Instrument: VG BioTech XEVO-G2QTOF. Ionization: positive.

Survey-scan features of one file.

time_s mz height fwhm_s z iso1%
403 441.302 3.5e2 1 - -
404 405.278 6.2e2 3 - -
404 767.416 4.2e2 1 - -
404 169.978 4.0e2 5 - -
404 788.327 3.0e2 2 - -
404 690.374 5.0e2 1 - -
405 424.293 6.6e2 1 - -
407 283.171 4.9e2 2 1 24
409 283.167 3.8e2 1 - -
409 184.984 4.7e2 1 - -
410 437.273 5.8e2 1 - -
410 269.186 4.0e2 1 - -
410 267.177 3.0e2 2 - -
410 139.990 3.1e2 1 - -
410 469.255 5.5e2 0 - -
410 269.192 4.1e2 1 - -
410 437.268 8.0e2 2 - -
411 455.275 3.4e2 1 1 47
411 184.988 4.5e2 1 - -
411 425.310 3.2e2 1 - -
412 1013.508 4.5e2 1 - -
412 509.246 3.5e2 1 - -
412 407.298 3.1e2 1 - -
412 498.249 3.0e2 1 2 66
412 425.304 8.1e2 2 - -
412 1018.593 5.6e2 3 - -
412 282.608 6.4e2 1 - -
412 452.246 5.1e2 1 1 48
412 283.628 4.9e2 1 - -
412 1001.976 4.4e2 1 - -
412 274.614 2.9e2 1 - -
413 285.103 4.6e2 1 - -
413 169.976 3.4e2 2 - -
413 305.114 3.0e2 1 - -
413 274.618 6.1e2 3 - -
413 995.497 6.9e2 1 - -
413 498.757 3.7e2 3 - -
413 426.312 3.2e2 1 - -
413 453.262 3.2e2 4 - -
413 285.603 3.1e2 0 - -
413 281.150 2.9e2 1 - -
413 266.164 7.8e2 2 1 21
413 267.133 2.9e2 2 - -
413 956.520 8.0e2 2 - -
413 749.377 4.7e2 3 1 48
413 757.856 4.5e2 1 - -
413 530.315 4.3e2 1 - -
413 497.721 4.2e2 2 - -
413 760.866 3.0e2 2 - -
413 527.228 4.8e2 3 - -
413 228.197 3.9e2 1 - -
413 1014.477 3.6e2 1 - -
413 634.333 3.0e2 1 - -
413 266.631 6.7e2 4 - -
413 938.503 5.0e2 3 - -
413 516.735 3.3e2 2 - -
413 990.538 3.3e2 2 - -
413 1018.560 3.2e2 2 - -
413 955.504 5.8e2 1 - -
413 247.149 5.0e2 3 - -
413 1019.587 3.9e2 3 - -
413 498.259 3.1e2 2 - -
414 990.560 3.9e2 2 1 64
414 305.615 3.0e2 1 - -
414 173.096 7.3e2 3 - -
414 181.122 3.6e2 1 - -
414 151.074 3.6e2 3 - -
414 283.625 6.8e2 3 - -
414 304.621 5.4e2 4 - -
414 171.080 5.2e2 2 - -
414 957.527 4.4e2 1 - -
414 749.879 3.7e2 2 - -
414 498.226 3.2e2 2 - -
414 760.360 5.6e2 3 - -
414 1003.495 4.4e2 1 - -
414 514.228 4.3e2 2 - -
414 634.337 3.3e2 0 - -
414 305.118 6.1e2 2 - -
414 757.353 5.0e2 3 - -
414 757.866 4.5e2 2 - -
414 992.499 4.5e2 2 2 99
414 497.219 6.1e2 3 - -
414 527.219 3.9e2 1 - -
414 749.361 3.8e2 1 - -
414 996.516 7.7e2 3 - -
414 1014.508 3.5e2 3 - -
414 530.308 6.0e2 2 - -
414 303.117 3.9e2 1 - -
414 425.314 3.6e2 1 - -
415 749.865 3.5e2 1 - -
415 498.219 3.5e2 2 - -
415 267.038 2.9e2 1 - -
415 956.502 4.3e2 1 - -
415 498.254 4.5e2 1 - -
415 938.530 3.9e2 3 - -
415 281.157 3.4e2 1 - -
415 181.123 5.2e2 2 - -
415 1018.606 4.0e2 3 - -
415 956.533 3.6e2 2 - -
415 274.621 6.0e2 2 - -
415 996.497 4.5e2 1 - -
415 1001.517 3.8e2 1 1 67
415 506.727 3.7e2 1 - -
415 527.234 2.9e2 1 - -
415 158.963 4.2e2 1 - -
415 506.745 3.1e2 2 - -
416 228.196 3.4e2 1 - -
416 976.534 5.4e2 1 - -
416 305.119 3.3e2 1 - -
416 1018.590 3.9e2 2 - -
416 304.119 7.7e2 1 2 33
416 90.505 3.4e2 1 - -
416 996.515 4.8e2 1 - -
416 282.599 3.7e2 1 - -
416 530.312 4.2e2 3 - -
416 415.232 3.2e2 1 - -
416 199.134 3.2e2 1 - -
416 976.553 3.0e2 1 - -
417 415.226 3.3e2 1 - -
417 975.517 3.1e2 1 - -
417 158.154 5.9e2 3 - -
417 265.167 3.3e2 1 - -
417 974.562 3.3e2 1 - -
418 504.310 7.0e2 1 - -
418 158.963 6.3e2 1 - -
418 451.258 5.5e2 0 - -
418 451.241 4.8e2 2 - -
418 228.196 3.1e2 1 - -
418 533.337 3.3e2 2 - -
419 142.120 3.2e2 1 - -
419 283.606 3.7e2 1 - -
419 139.987 3.2e2 1 - -
419 283.169 7.2e2 1 - -
420 504.286 3.6e2 0 1 41
420 169.978 3.7e2 1 - -
420 111.521 3.3e2 1 - -
421 516.337 4.2e2 1 - -
421 267.175 4.8e2 3 - -
421 158.960 7.1e2 6 - -
421 488.303 4.2e2 2 - -
421 435.245 3.1e2 3 - -
422 532.321 3.1e2 1 - -
422 110.020 3.8e2 3 - -
423 184.986 3.7e2 6 - -
423 142.122 3.0e2 1 - -
424 158.962 6.4e2 4 - -
424 110.020 3.8e2 3 - -
424 469.262 3.5e2 1 - -
425 214.091 3.8e2 1 - -
425 184.987 3.1e2 1 - -
425 184.984 4.1e2 3 - -
425 90.505 3.3e2 2 - -
425 142.121 2.9e2 0 - -
426 128.949 3.2e2 1 - -
427 184.988 3.3e2 0 - -
428 255.159 3.3e2 0 - -
428 110.019 4.8e2 2 - -
429 139.990 3.3e2 1 - -
429 184.985 4.1e2 1 - -
429 435.244 3.6e2 1 - -
430 139.987 3.1e2 1 - -
430 283.168 3.3e2 1 - -
431 453.263 3.5e2 3 - -
431 435.249 4.1e2 1 1 37
432 184.990 3.5e2 1 - -
432 158.958 4.8e2 1 - -
432 486.278 3.1e2 1 - -
432 435.251 4.3e2 1 - -
432 139.987 3.2e2 1 - -
432 434.231 3.0e2 1 - -
433 452.254 3.5e2 1 - -
433 130.967 2.9e2 1 - -
433 452.245 4.7e2 1 - -
434 90.506 3.7e2 1 - -
435 508.220 3.3e2 2 - -
435 434.250 4.8e2 1 - -
435 452.259 4.4e2 1 - -
435 514.333 3.8e2 1 - -
435 486.285 6.8e2 1 - -
439 184.988 3.1e2 1 - -
439 110.021 3.8e2 1 - -
439 158.961 7.3e2 11 - -
440 90.506 3.4e2 3 - -
442 139.988 3.9e2 3 - -
442 293.193 3.4e2 1 - -
443 90.503 4.1e2 1 - -
443 453.263 3.7e2 1 1 28
443 158.963 3.4e2 1 - -
443 436.261 4.7e2 1 - -
443 158.955 3.2e2 1 - -
443 453.250 2.9e2 1 - -
443 111.521 2.9e2 2 - -
443 158.960 6.0e2 4 - -
444 311.199 7.0e2 2 - -
444 453.259 4.6e2 1 - -
444 90.506 3.9e2 1 - -
444 293.188 4.5e2 2 - -
444 267.172 4.1e2 2 - -
444 184.985 3.7e2 2 - -
444 110.019 3.7e2 2 - -
